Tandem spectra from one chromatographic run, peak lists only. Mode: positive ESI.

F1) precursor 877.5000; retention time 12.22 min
MZ, Int.
151.0729, 0.08
196.0582, 0.10
223.1300, 0.07
378.1888, 0.08
379.1915, 0.10
380.1940, 0.08
396.1996, 0.08
397.2027, 0.13
398.2054, 0.11
501.2815, 0.08
502.2856, 0.21
503.2885, 0.24
504.2910, 0.17
877.5010, 1.00

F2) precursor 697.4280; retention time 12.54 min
MZ, Int.
515.3007, 0.24
516.3018, 0.62
517.3052, 1.00
628.3906, 0.03
629.3940, 0.15

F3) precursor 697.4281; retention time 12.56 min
MZ, Int.
95.0861, 0.05
107.0863, 0.04
235.1309, 0.05
499.2682, 0.04
515.3016, 0.30
516.3019, 0.58
516.3730, 0.04
517.3030, 1.00
629.3978, 0.13
655.4257, 0.04

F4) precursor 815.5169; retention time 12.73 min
MZ, Int.
86.0971, 0.14
107.0867, 0.04
125.0002, 0.07
127.0728, 0.22
128.8956, 0.03
155.0683, 0.04
184.0737, 0.76
185.0771, 0.09
301.8826, 0.04
729.3961, 0.04
815.5128, 1.00

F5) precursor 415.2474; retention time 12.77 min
MZ, Int.
81.0705, 0.34
93.0704, 0.43
95.0497, 0.50
95.0861, 0.34
105.0704, 0.44
107.0860, 0.44
109.0652, 0.47
119.0858, 1.00
121.0651, 0.42
133.1013, 0.46
143.0857, 0.29
161.0962, 0.94
219.1379, 0.33
415.2460, 0.54

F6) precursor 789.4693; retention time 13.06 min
MZ, Int.
85.0514, 0.05
127.0729, 0.98
184.0737, 0.05
237.1096, 0.10
745.4820, 0.06
771.4674, 0.04
789.4755, 1.00

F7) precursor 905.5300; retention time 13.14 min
MZ, Int.
196.0579, 0.20
197.0623, 0.05
357.0559, 0.07
360.7898, 0.03
378.1886, 0.27
379.1930, 0.44
380.1937, 0.28
381.1985, 0.08
515.2989, 0.18
516.3024, 0.50
517.3044, 0.53
518.3007, 0.45
895.7197, 0.04
905.5310, 1.00

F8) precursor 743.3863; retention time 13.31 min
MZ, Int.
83.0610, 0.04
95.0859, 0.03
107.0859, 0.04
159.1168, 0.05
396.2275, 0.04
501.2827, 0.53
543.3288, 0.08
602.5156, 0.03
685.4285, 1.00

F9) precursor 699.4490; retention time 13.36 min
MZ, Int.
179.1043, 0.05
361.1984, 0.51
515.2980, 1.00

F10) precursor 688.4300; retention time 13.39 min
MZ, Int.
81.0704, 0.01
89.0606, 0.01
93.0708, 0.01
95.0861, 0.02
107.0863, 0.01
135.0799, 0.01
501.2846, 0.02
502.2855, 0.15
503.2884, 0.29
503.3584, 0.02
504.2913, 0.32
642.1833, 0.01
670.4239, 0.02
688.4370, 1.00

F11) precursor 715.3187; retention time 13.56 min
MZ, Int.
79.0218, 0.05
80.9485, 1.00
83.0499, 0.04
147.1167, 0.05
337.0240, 0.06
581.2427, 0.06
582.2506, 0.03
583.2479, 0.08
637.3068, 0.06
639.3113, 0.09
659.2872, 0.28

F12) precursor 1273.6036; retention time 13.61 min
MZ, Int.
83.0498, 0.44
147.1167, 0.33
337.0238, 0.84
338.0267, 0.24
393.0864, 0.36
394.0928, 0.14
525.1804, 0.28
526.1854, 0.35
581.2429, 0.62
582.2464, 0.91
583.2488, 0.39
637.3054, 0.61
638.3085, 1.00
639.3104, 0.59

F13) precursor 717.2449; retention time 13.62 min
MZ, Int.
80.9485, 0.21
82.9455, 1.00
83.0610, 0.71
95.0858, 0.04
409.1738, 0.03
560.4373, 0.04
659.2879, 0.24
661.2942, 0.07

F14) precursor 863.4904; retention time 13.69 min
MZ, Int.
81.0706, 0.02
259.1653, 0.03
303.1565, 0.51
583.3232, 0.13
863.4891, 1.00

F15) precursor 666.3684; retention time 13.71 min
MZ, Int.
83.0497, 0.03
147.1168, 0.08
165.0312, 0.49
213.0678, 0.05
241.0625, 0.10
269.1300, 0.03
297.1250, 0.12
353.1876, 0.35
565.2485, 0.09
621.3104, 1.00

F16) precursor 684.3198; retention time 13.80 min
MZ, Int.
501.2823, 0.20
643.2913, 0.07
644.2958, 1.00

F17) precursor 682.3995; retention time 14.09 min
MZ, Int.
98.9845, 0.03
143.0855, 0.07
147.1167, 0.12
161.0960, 0.05
165.0311, 0.97
173.0361, 0.11
229.0986, 0.05
239.0830, 0.06
241.0622, 0.20
297.1247, 0.24
353.1873, 0.52
525.2165, 0.09
581.2787, 0.21
637.3413, 1.00

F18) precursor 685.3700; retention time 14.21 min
MZ, Int.
81.0706, 0.78
95.0863, 1.00
105.0708, 0.88
109.1014, 0.39
119.0855, 0.43
123.1172, 0.42
147.1172, 0.39
360.7822, 0.38
383.2248, 0.40
501.2837, 0.96
503.2682, 0.66
640.3164, 0.60
653.3655, 0.44
667.3765, 0.54

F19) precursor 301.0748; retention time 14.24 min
MZ, Int.
71.0862, 0.78
81.0706, 0.70
83.0862, 0.77
85.1019, 0.55
95.0862, 1.00
97.1017, 0.98
107.0860, 0.44
109.1018, 0.74
111.1172, 0.60
135.1174, 0.46
151.0748, 0.41
227.1059, 0.60
272.1438, 0.67
286.1591, 0.54

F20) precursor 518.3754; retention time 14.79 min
MZ, Int.
249.0674, 0.51
305.1300, 0.55
361.1927, 1.00
417.2554, 0.57
473.3179, 0.62

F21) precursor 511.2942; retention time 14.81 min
MZ, Int.
83.0861, 0.07
95.0861, 0.17
96.0131, 0.05
109.1013, 0.16
119.0961, 0.06
161.1323, 0.06
250.9251, 0.07
410.0760, 0.07
511.2928, 1.00

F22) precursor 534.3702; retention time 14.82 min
MZ, Int.
265.0624, 0.18
321.1250, 0.16
377.1875, 0.25
433.2506, 0.18
457.2350, 0.04
472.1852, 0.08
472.2575, 0.05
486.1995, 0.12
487.2076, 0.04
488.2542, 0.08
489.3125, 0.16
501.2236, 0.20
506.2639, 0.07
516.2473, 1.00

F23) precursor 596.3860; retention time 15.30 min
MZ, Int.
251.0457, 0.05
327.0779, 0.97
383.1406, 0.67
439.2032, 1.00
495.2659, 0.85
551.3284, 0.52

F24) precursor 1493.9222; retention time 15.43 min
MZ, Int.
237.1091, 0.10
703.4705, 0.06
704.4737, 0.04
729.4563, 0.07
730.4585, 0.07
747.4652, 1.00
748.4684, 0.98

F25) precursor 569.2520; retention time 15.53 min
MZ, Int.
81.0706, 0.03
523.2120, 0.06
537.2293, 0.06
538.2338, 1.00
539.2416, 0.11
569.2526, 0.94

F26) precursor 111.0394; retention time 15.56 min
MZ, Int.
83.0497, 0.04
87.0046, 0.04
88.0048, 1.00
97.0099, 0.50
100.0115, 0.22

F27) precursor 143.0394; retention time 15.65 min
MZ, Int.
70.0133, 0.13
79.0185, 1.00
88.0237, 0.52
97.0081, 0.21
120.0238, 0.52

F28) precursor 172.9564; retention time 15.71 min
MZ, Int.
90.9038, 0.26
97.0081, 0.05
99.0037, 0.23
108.9141, 0.04
122.0195, 0.95
125.9612, 0.04
131.9298, 0.08
132.0037, 0.16
145.0350, 0.03
148.9770, 0.05
149.9405, 0.45
149.9797, 0.07
150.0142, 1.00
167.9509, 0.05

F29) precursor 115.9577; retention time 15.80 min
MZ, Int.
70.0659, 0.23
72.0286, 0.07
74.9316, 1.00
74.9382, 0.48
92.9486, 0.44
92.9996, 0.05
93.0372, 0.25
110.9591, 0.20

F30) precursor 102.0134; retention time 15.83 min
MZ, Int.
70.0133, 0.18
74.9760, 0.05
79.0185, 1.00
88.0237, 0.42
97.0081, 0.21

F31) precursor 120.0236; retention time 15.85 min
MZ, Int.
76.9989, 0.06
79.0219, 1.00
86.0042, 0.28
95.0094, 0.11
96.9957, 0.03
97.0081, 0.05
120.0239, 0.06

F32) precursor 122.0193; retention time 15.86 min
MZ, Int.
70.0133, 0.20
79.0185, 1.00
81.0176, 0.04
88.0237, 0.39
122.0195, 0.09

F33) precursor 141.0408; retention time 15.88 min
MZ, Int.
76.9989, 0.14
79.0218, 0.07
86.0042, 1.00
95.0093, 0.50
98.0138, 0.04
109.0200, 0.09
116.9724, 0.06

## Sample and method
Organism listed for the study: Streptomyces
MS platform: Q Exactive
Extract: methanol
Dataset: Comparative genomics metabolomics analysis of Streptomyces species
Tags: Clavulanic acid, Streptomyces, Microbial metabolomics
